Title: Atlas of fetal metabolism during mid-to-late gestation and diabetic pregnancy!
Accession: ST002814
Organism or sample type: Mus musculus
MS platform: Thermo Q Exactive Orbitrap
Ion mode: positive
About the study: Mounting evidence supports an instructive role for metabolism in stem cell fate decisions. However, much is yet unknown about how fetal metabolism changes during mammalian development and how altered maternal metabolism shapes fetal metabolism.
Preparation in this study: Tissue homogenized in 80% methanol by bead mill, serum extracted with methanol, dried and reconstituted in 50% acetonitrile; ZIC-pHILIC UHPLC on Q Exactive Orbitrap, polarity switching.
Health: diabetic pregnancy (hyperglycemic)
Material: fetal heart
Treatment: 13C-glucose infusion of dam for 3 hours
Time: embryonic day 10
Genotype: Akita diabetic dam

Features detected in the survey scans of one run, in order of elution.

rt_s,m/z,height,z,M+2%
280,132.1089,5.2e4,-,-
280,342.3113,4.8e4,-,-
280,229.1013,4.6e4,-,-
280,186.1603,4.3e4,-,-
280,342.1693,3.8e4,-,-
280,514.3120,3.6e4,-,-
280,413.3735,3.5e4,-,-
280,217.0973,2.7e4,-,-
280,213.1600,2.1e4,-,-
280,102.0666,2.0e4,-,-
283,204.2008,2.4e5,-,-
283,204.0935,1.9e5,-,-
283,118.0692,1.5e5,-,-
283,370.2005,1.2e5,-,-
283,370.2336,1.2e5,1,-
283,204.1102,1.1e5,-,-
283,204.1429,1.0e5,-,-
283,268.1403,9.9e4,-,-
283,133.0993,8.5e4,-,-
283,204.1074,7.2e4,-,-
283,198.0874,6.4e4,-,-
283,768.3993,4.3e4,1,-
283,288.1228,4.2e4,-,-
283,618.3912,4.1e4,-,-
283,88.0399,2.6e4,-,-
283,166.0977,2.0e4,-,-
283,368.1914,2.0e4,-,-
283,230.1027,1.8e4,-,-
283,182.0560,1.7e4,-,-
286,204.0450,2.0e5,-,-
286,174.0762,2.0e5,1,-
286,118.1051,1.9e5,-,-
286,118.1033,1.6e5,-,-
286,241.0794,1.5e5,-,-
286,132.1073,1.4e5,-,-
286,350.1918,1.1e5,-,-
286,128.0709,1.0e5,-,-
286,204.1625,1.0e5,-,-
286,118.0797,8.0e4,-,-
286,118.0676,7.8e4,-,-
286,127.0616,7.4e4,-,-
286,132.1230,7.0e4,-,-
286,112.0873,6.1e4,-,-
286,133.1336,5.7e4,-,-
286,145.0496,5.6e4,-,-
286,204.0788,4.2e4,-,-
286,277.1758,4.1e4,-,-
286,184.0606,3.7e4,-,-
286,289.1182,3.7e4,-,-
286,266.2228,3.6e4,-,-
286,322.1609,3.2e4,-,-
286,137.0597,2.6e4,-,-
286,357.1689,2.4e4,-,-
286,249.1463,2.1e4,-,-
286,258.1086,1.9e4,-,-
289,118.0987,1.9e5,1,37
289,190.0824,1.6e5,-,-
289,132.0614,1.4e5,-,-
289,204.1984,1.2e5,-,-
289,127.0730,1.1e5,-,-
289,204.1506,8.3e4,-,-
289,204.1026,7.5e4,-,-
289,252.1804,6.0e4,-,-
289,111.0445,5.4e4,-,-
289,107.9672,5.1e4,-,-
289,248.1699,4.2e4,-,-
289,165.0871,4.1e4,-,-
289,319.0545,4.1e4,-,-
289,248.1074,3.9e4,-,-
289,400.1824,3.7e4,-,-
289,248.1615,3.7e4,-,-
289,233.1133,3.2e4,-,-
289,177.0862,2.8e4,-,-
289,190.0612,2.5e4,-,-
289,248.0451,2.5e4,-,-
289,401.2476,2.2e4,-,-
289,237.0968,2.1e4,-,-
289,274.1760,1.7e4,-,-
293,535.2435,1.5e5,1,-
293,222.1075,4.9e4,-,-
293,235.1651,4.6e4,-,-
293,226.1187,4.1e4,-,-
293,219.1057,2.3e4,-,-
293,248.1035,2.1e4,-,-
296,164.0919,2.4e5,-,-
296,280.1389,7.3e4,-,-
296,150.0642,6.7e4,-,-
296,291.0700,6.5e4,-,-
296,151.0580,6.5e4,-,-
296,209.0687,5.4e4,-,-
296,262.1285,3.3e4,-,-
296,353.2183,3.3e4,-,-
296,161.0921,3.2e4,-,-
296,416.0278,3.0e4,-,-
296,358.2274,2.4e4,-,-
296,557.2251,2.4e4,-,-
296,144.9792,2.4e4,-,-
296,205.1578,2.3e4,-,-
296,154.0861,2.2e4,-,-
299,269.0880,2.0e5,1,11
